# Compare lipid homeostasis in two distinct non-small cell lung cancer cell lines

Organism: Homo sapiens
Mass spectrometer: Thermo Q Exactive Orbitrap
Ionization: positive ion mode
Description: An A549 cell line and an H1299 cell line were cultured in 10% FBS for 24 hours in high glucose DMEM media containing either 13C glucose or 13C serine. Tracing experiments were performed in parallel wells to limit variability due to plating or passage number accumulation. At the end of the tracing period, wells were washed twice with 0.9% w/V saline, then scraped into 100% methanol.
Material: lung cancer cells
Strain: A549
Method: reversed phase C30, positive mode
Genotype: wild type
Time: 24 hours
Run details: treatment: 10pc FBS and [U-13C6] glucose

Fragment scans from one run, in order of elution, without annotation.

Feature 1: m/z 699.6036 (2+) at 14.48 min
384.326:100 105.070:69 401.352:57 399.335:45 382.311:44 131.086:35 417.346:32 117.070:22 663.581:20 122.096:19 355.297:16 400.319:14 681.590:12 365.282:10

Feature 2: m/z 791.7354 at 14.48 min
111.092:100 195.217:4 91.997:3 572.900:3 464.397:3 101.963:3 621.366:3 254.029:3 72.081:3 102.938:3 84.013:2

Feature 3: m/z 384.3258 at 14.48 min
73.028:100 384.325:78 295.341:54 59.049:50 57.070:50 194.954:50 333.399:47

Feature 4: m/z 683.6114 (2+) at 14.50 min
382.387:100 647.635:99 100.112:75 383.390:63 381.383:45 384.325:39 101.115:22 365.360:21 366.364:15 105.070:12 401.352:11 131.085:10 117.138:10 364.356:10

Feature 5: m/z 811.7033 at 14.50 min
111.092:100 462.500:3 128.936:3 284.337:3 466.943:3 259.150:3 68.961:2 62.034:2

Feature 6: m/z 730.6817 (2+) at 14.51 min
386.341:100 384.326:81 105.070:56 401.352:39 413.360:25 385.329:24 403.368:22 131.086:20 117.070:16 412.357:14 355.299:10 667.609:10 145.101:9 122.096:8

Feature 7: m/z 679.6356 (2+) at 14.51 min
381.383:100 100.112:62 379.368:56 397.379:38 643.613:35 661.625:20 691.064:17 330.324:17 205.606:15 197.456:15 408.901:14 385.514:14 103.334:14 83.665:13

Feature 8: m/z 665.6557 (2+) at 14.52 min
100.112:100 383.399:94 381.384:84 384.326:57 647.643:56 364.356:25 366.371:20 117.139:19 117.070:14 105.070:14 131.085:13 355.299:11 59.049:8 606.443:8

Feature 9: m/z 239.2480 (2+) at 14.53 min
239.248:100 157.170:10 89.059:6 172.085:3 122.305:2 110.266:2 68.246:2 60.780:2 68.073:2

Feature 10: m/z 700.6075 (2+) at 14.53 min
105.070:100 385.329:100 384.326:95 402.356:60 401.355:44 383.313:34 382.310:33 485.404:30 449.598:27 319.762:26 122.096:24 345.909:24 140.107:24 188.133:24

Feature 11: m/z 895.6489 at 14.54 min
195.036:100 116.968:45 850.188:9 315.190:8 558.568:7 545.307:7 877.711:7 168.922:7 356.430:7 170.918:6 349.291:6 248.229:6 127.944:5

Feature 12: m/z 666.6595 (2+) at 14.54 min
100.112:100 648.648:68 384.403:68 382.386:63 383.397:51 381.382:45 385.326:35 105.070:30 117.139:29 367.376:21 152.974:17 484.070:17 143.836:17 197.560:16

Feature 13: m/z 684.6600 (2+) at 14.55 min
383.389:100 648.638:99 385.329:94 100.112:85 382.386:64 384.326:56 384.392:39 381.383:33 105.070:33 365.359:29 402.354:29 101.115:22 117.070:22 131.085:21

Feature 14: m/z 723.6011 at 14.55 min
723.601:100 59.049:8 116.861:3 707.106:3 88.975:3 103.010:2 88.930:2

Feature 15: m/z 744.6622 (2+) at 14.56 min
384.325:100 105.070:53 401.351:45 382.311:39 663.584:36 399.337:33 355.300:21 417.346:21 386.341:17 400.318:13 91.999:11 131.085:11 122.096:10 117.070:10

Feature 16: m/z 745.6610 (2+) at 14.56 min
384.327:100 385.329:45 401.357:44 105.070:37 665.591:24 131.085:23 355.299:22 664.585:19 117.070:15 402.353:13 400.338:13 383.314:13 122.096:11 644.230:8

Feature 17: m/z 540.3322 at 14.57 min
316.692:100 227.773:96 213.987:95 95.017:95 357.909:86 155.012:75

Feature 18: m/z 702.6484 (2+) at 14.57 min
385.329:100 384.326:68 402.356:48 401.353:35 105.070:31 131.085:21 117.070:18 356.304:15 355.299:13 666.598:13 145.101:9 358.310:7 106.073:6 132.089:6

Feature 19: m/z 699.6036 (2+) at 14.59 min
384.325:100 105.070:84 382.310:50 401.354:45 399.338:44 131.085:26 400.319:24 417.346:21 355.300:16 117.070:16 122.096:15 663.581:14 145.101:12 143.085:11

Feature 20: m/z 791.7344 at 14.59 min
111.092:100 91.998:4 376.972:3 204.097:3 271.729:3 130.002:3

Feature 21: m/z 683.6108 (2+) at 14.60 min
647.635:100 382.387:96 383.390:64 100.112:63 381.384:44 384.326:38 365.360:28 101.115:20 366.363:14 105.070:13 117.139:11 401.351:10 364.358:9 131.086:7

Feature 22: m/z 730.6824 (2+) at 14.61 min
386.341:100 384.326:69 105.070:52 401.352:34 385.329:24 413.361:22 403.369:22 117.070:17 412.358:17 131.086:17 430.387:12 355.300:10 402.356:9 122.096:9

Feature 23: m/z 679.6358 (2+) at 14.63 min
381.386:100 100.112:69 379.367:60 643.611:53 397.379:36 661.628:33 364.357:30 242.181:18 345.990:16 156.194:15 143.269:15 148.811:15 134.785:15 256.789:14

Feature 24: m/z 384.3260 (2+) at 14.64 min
103.075:100 91.997:88 73.028:79 57.070:65 56.759:59 97.471:54 129.110:54 59.049:53 140.837:48 114.775:48 62.827:45 134.234:44 67.761:44 61.778:39

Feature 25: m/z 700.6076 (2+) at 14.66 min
385.328:100 384.326:80 105.070:60 131.086:44 402.353:38 117.070:32 91.991:30 383.311:30 560.533:23 664.585:22 396.975:22 143.085:21 163.577:20 484.324:19

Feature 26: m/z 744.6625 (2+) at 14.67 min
384.326:100 105.070:51 401.350:41 382.310:39 663.583:29 417.346:28 399.338:26 386.341:21 131.086:19 400.320:14 355.297:12 117.070:11 143.086:8 681.593:8

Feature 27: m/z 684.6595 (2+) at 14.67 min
385.329:100 648.639:98 382.387:83 383.390:77 100.112:54 384.393:48 384.325:34 402.354:30 105.070:30 381.383:28 101.115:28 131.086:26 366.364:23 117.070:23

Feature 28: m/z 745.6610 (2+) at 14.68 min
384.326:100 401.354:46 105.070:39 385.329:35 402.357:27 665.594:23 383.313:16 355.300:16 131.086:11 386.345:9 120.082:9 117.070:8 168.222:8 368.678:8

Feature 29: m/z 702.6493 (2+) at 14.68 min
385.329:100 384.326:79 402.355:45 105.070:40 401.352:33 131.085:24 117.070:17 666.599:13 356.303:12 355.299:10 145.101:9 132.089:7 106.073:6 358.310:6

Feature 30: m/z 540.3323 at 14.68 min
91.992:100 100.380:74 52.233:59 55.256:58 53.847:58

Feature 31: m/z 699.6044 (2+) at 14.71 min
384.326:100 105.070:59 382.310:47 401.351:40 399.339:34 131.085:21 400.317:16 417.345:14 91.991:13 122.096:11 145.101:9 117.070:9 696.794:9 663.579:8

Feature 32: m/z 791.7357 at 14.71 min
111.092:100 88.935:4 354.733:4 392.277:4 121.144:4 77.068:3 68.965:3

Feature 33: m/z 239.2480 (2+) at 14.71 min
239.248:100 157.170:12 89.060:6 73.704:4 208.937:3 80.112:3 103.122:3 87.516:3 59.417:3 80.080:3 53.889:3

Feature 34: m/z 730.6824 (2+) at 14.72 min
386.341:100 384.326:71 105.070:52 401.352:28 403.368:23 385.329:20 413.361:18 131.086:18 117.070:14 355.299:11 412.357:11 667.612:9 122.096:8 430.388:7

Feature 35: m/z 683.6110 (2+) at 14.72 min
382.387:100 647.635:96 383.390:66 100.112:64 381.384:45 384.326:41 365.360:23 401.352:16 101.115:16 117.139:16 364.356:13 366.364:11 105.070:11 117.070:8

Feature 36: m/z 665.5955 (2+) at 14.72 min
100.112:100 383.400:90 381.383:88 647.643:61 364.356:25 384.325:24 117.138:20 366.372:16 105.070:16 306.226:7 117.070:7 559.447:6 293.797:6 373.367:5

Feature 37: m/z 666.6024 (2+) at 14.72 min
100.112:100 382.386:85 384.401:80 648.656:66 383.399:56 381.383:46 385.329:30 117.139:25 101.115:20 103.167:18 350.907:16 217.936:16 102.978:16 68.187:16

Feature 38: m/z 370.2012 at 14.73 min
370.201:100 325.329:12 84.081:8 86.060:5 219.982:5 260.281:5

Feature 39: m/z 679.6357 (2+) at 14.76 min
381.385:100 100.112:93 379.368:58 643.609:50 661.618:45 397.380:31 117.139:29 288.113:25 86.017:20 80.908:18 68.109:18 51.972:17 55.689:15

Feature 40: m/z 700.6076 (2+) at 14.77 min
105.070:100 384.325:93 385.328:93 117.070:42 400.338:42 664.584:38 131.086:38 122.096:35 401.358:32 236.451:28 402.358:26 382.305:24 59.049:24 91.991:23

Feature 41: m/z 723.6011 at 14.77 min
723.599:100 460.544:4 174.048:3 315.361:3 78.945:3 59.049:3

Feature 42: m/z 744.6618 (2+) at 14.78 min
384.326:100 105.070:57 401.352:42 399.336:41 382.310:32 663.580:28 400.318:19 355.298:19 131.085:18 386.341:18 417.347:17 122.096:13 145.101:12 59.049:10

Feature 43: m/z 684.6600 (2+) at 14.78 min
648.640:100 383.389:77 382.386:70 100.112:62 385.331:59 384.323:51 384.393:36 366.364:25 131.085:24 101.115:24 91.992:22 105.070:22 381.385:18 215.320:16

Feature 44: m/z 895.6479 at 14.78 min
195.036:100 116.968:44 174.442:8 161.186:7 75.148:7 108.197:7 80.155:7 134.468:7 135.189:6 126.255:6 180.242:6

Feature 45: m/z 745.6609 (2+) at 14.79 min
384.326:100 401.353:64 105.070:46 385.329:34 402.356:28 665.593:20 131.085:18 664.575:17 117.070:14 400.338:13 91.991:13 382.311:12 462.405:10 386.340:10

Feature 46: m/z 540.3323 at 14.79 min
497.181:100 215.123:92 182.005:90 91.997:85 180.034:79

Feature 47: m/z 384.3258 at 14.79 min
57.070:100 73.028:84 59.049:67 103.039:60 51.077:39

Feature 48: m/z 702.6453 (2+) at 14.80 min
385.329:100 384.325:75 402.355:43 105.070:37 401.352:32 131.085:24 117.070:18 355.298:14 356.302:12 358.309:11 666.603:11 145.101:10 132.089:7 106.073:7

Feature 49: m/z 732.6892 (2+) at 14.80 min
384.325:100 401.352:48 105.070:24 131.086:16 665.598:14 355.299:14 117.070:14 387.343:8 386.338:7 145.101:6 367.299:5 388.347:5 385.328:4 122.096:4

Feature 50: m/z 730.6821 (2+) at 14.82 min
386.341:100 384.326:65 105.070:49 401.352:31 403.368:23 131.085:17 413.360:16 117.070:16 385.329:13 355.298:11 412.354:9 667.606:8 145.101:8 402.354:6

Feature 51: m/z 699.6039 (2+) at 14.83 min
384.326:100 105.070:75 401.353:55 399.336:41 382.308:30 417.346:24 400.317:19 131.085:18 117.070:18 663.585:16 91.991:14 215.322:14 122.096:14 355.297:14

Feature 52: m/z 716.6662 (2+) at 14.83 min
386.341:100 384.325:70 105.070:56 403.367:38 401.354:34 355.298:29 91.998:20 174.403:20 516.033:17 59.049:16 376.931:16 261.465:16 328.764:16 496.411:16

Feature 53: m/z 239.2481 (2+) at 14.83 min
239.248:100 157.170:12 89.059:4 164.489:3 203.896:3 105.360:3 79.332:3 194.721:3 94.303:2 62.763:2 62.891:2

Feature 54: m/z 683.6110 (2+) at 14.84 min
647.635:100 382.387:99 383.390:68 100.112:65 381.383:45 384.325:45 365.360:22 101.115:21 366.363:17 117.139:14 105.070:13 401.351:12 131.085:10 364.356:7

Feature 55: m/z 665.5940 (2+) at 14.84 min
381.382:100 100.112:95 383.399:91 647.643:73 384.326:29 117.138:22 364.357:19 366.371:18 105.070:15 131.086:10 59.049:8 145.102:8 117.069:6 136.896:5

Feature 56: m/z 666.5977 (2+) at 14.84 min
100.112:100 648.648:93 382.387:60 384.402:56 381.382:54 383.399:49 385.326:19 88.929:16 366.375:16 582.303:16 101.116:14 175.050:14 88.905:14 117.070:13

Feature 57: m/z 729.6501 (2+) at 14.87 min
384.326:100 412.357:98 105.070:48 401.352:45 429.383:38 131.085:35 117.070:32 145.101:14 383.331:12 122.096:11 693.624:9 355.299:9 215.178:9 95.086:8

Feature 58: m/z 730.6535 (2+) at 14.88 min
386.341:100 384.326:61 105.070:48 401.352:29 403.367:23 131.086:16 385.330:14 117.070:13 413.360:13 667.610:9 355.300:9 412.356:7 122.096:7 402.353:5

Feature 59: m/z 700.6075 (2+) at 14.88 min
384.326:100 105.070:94 385.329:72 91.998:52 664.583:50 402.356:38 382.309:37 131.086:35 199.146:34 186.181:33 149.537:32 88.885:28 100.744:28 67.811:26

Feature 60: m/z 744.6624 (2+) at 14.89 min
384.325:100 105.070:65 401.351:57 399.336:41 382.308:39 663.578:31 386.342:29 417.347:28 117.070:23 131.085:18 355.301:17 122.096:17 400.316:16 59.049:14

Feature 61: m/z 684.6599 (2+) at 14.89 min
648.641:100 385.330:92 383.390:85 382.385:72 100.112:58 384.324:56 384.394:55 366.364:41 105.070:38 117.070:31 131.086:28 101.115:23 381.382:20 402.357:19

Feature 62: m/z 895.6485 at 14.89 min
195.036:100 116.968:42 91.991:14 695.790:8 271.809:7 137.977:7 651.565:6

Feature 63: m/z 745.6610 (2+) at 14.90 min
384.326:100 401.353:49 105.070:38 385.327:31 664.587:18 665.601:17 355.299:13 131.085:13 383.313:11 386.342:10 376.457:9 179.229:9 166.155:8 59.049:8

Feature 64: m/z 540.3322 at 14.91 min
479.828:100 125.275:87 322.103:86 126.287:78 68.159:75 63.177:63

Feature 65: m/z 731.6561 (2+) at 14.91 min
387.345:100 386.341:89 105.070:65 385.329:59 384.326:47 402.355:32 401.353:22 403.367:20 404.369:18 131.086:16 668.613:14 106.073:14 117.070:12 122.096:9

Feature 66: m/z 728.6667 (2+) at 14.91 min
384.327:100 401.351:44 647.633:28 105.070:26 131.085:25 382.385:18 750.986:17 134.954:16 177.659:16 117.070:15 89.068:15 378.804:15 354.963:15 243.813:15

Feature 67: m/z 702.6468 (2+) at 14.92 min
385.329:100 384.326:68 402.356:37 401.352:34 105.070:33 131.085:21 117.070:17 666.600:13 355.300:12 358.310:12 356.303:11 145.101:9 132.089:8 106.073:6

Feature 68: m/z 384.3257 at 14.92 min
103.075:100 59.049:90 209.854:85 264.313:73 272.701:73 96.973:67 73.046:64

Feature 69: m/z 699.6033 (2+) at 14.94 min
384.326:100 105.070:62 382.308:48 401.351:45 399.336:30 117.070:21 417.345:21 355.298:20 131.086:20 663.581:15 400.318:13 86.451:13 289.220:12 326.613:12

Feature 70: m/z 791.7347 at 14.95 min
111.091:100 697.382:5 89.057:5 88.910:5 315.119:5 88.932:4 109.122:4 103.113:4

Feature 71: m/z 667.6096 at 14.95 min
105.070:100 384.325:89 386.339:84 100.112:78 505.417:65 546.905:62 443.129:59 256.083:55 53.912:46 53.909:40

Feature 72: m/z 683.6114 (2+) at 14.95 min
647.635:100 382.387:96 100.112:70 383.390:68 381.383:48 384.325:44 365.361:21 101.115:21 366.364:15 401.352:13 117.138:13 364.356:11 105.070:11 131.086:9

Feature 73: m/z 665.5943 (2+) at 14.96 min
381.383:100 383.400:90 100.112:84 647.646:62 366.375:25 384.326:21 117.139:17 364.357:16 105.070:9 83.085:8 131.086:7 272.495:6 399.476:5 59.049:5

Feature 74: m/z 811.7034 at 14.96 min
111.092:100 361.694:4 387.344:4 251.152:4 607.557:3 83.039:3

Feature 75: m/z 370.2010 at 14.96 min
370.201:100 199.189:9 325.329:8 84.081:6 288.805:4

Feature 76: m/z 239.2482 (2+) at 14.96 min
239.248:100 157.170:8 89.060:4 243.716:3 119.854:3 235.581:3 67.229:3 94.068:3 144.233:3 71.719:3 70.408:3 75.582:2 69.359:2 56.688:2

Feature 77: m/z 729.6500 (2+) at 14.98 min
384.325:100 412.357:80 105.070:41 401.352:39 131.085:36 429.383:34 117.070:26 383.330:13 355.299:11 145.101:10 122.096:8 693.627:7 173.133:7 215.179:6

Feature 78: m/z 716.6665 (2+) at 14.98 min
386.341:100 105.070:58 384.325:52 401.354:31 358.310:21 403.366:18 265.751:14 271.643:14 91.993:14 132.956:13 131.086:13 723.912:13 198.746:13 267.543:13

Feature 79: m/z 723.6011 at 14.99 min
723.600:100 621.790:4 524.395:4 367.975:4 242.829:4 301.981:4 229.011:3

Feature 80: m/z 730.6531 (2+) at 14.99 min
386.341:100 384.326:69 105.070:50 401.352:30 403.368:22 131.085:14 117.070:13 385.329:11 413.360:10 667.614:8 355.299:8 122.097:7 412.357:6 145.101:6

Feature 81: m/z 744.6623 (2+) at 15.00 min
384.325:100 401.353:52 105.070:49 382.310:35 399.335:33 386.343:32 663.579:21 417.347:18 131.086:18 91.992:14 122.097:13 117.070:13 400.318:10 681.591:8

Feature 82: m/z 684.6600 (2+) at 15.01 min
648.638:100 385.329:82 382.386:69 383.391:55 384.326:48 100.112:40 384.391:34 105.070:30 101.115:30 381.384:26 402.355:26 131.085:16 366.364:15 401.349:14

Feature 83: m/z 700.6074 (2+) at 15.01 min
105.070:100 384.326:94 385.329:71 131.086:49 382.309:39 401.353:38 122.096:33 243.149:32 402.355:31 499.972:30 237.796:30 92.477:30 118.323:28 328.985:28

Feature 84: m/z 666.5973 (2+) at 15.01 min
100.112:100 648.645:74 382.388:71 384.402:66 383.400:48 381.383:44 101.115:20 117.138:19 648.259:18 384.324:17 385.327:15 367.374:14 180.048:12 124.571:12

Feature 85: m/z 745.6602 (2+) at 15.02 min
384.327:100 401.352:62 385.328:41 105.070:35 355.299:26 402.357:25 665.603:14 131.086:13 400.338:12 117.069:12 122.096:12 59.049:11 145.101:11 382.312:11

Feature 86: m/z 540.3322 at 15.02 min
167.923:100 84.360:94 212.092:93 53.019:80 61.560:77 54.418:75 64.243:74 57.651:73 61.727:71 51.125:65

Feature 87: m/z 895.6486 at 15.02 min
195.036:100 116.968:35 779.328:9 519.550:6 741.826:6 740.271:6 402.265:6 279.731:6 157.017:5

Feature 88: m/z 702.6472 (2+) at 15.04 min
385.329:100 384.326:78 402.356:48 401.352:36 105.070:34 131.085:23 117.070:21 356.303:13 355.299:12 358.309:12 666.598:11 145.101:8 106.074:7 368.303:6

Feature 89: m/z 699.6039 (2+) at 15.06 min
384.325:100 105.070:66 401.353:52 399.336:33 382.310:32 122.097:22 91.992:21 131.085:20 417.347:20 663.580:17 117.070:16 184.073:14 676.073:12 356.227:11

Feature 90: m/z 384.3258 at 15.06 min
59.049:100 73.028:85 209.899:79 193.224:76 57.070:75 91.075:66 118.938:64

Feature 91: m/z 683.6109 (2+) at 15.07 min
382.386:100 647.634:98 100.112:74 383.390:61 384.326:50 381.383:47 365.360:23 366.364:21 101.115:21 105.070:13 401.351:13 364.356:13 117.138:11 131.086:10
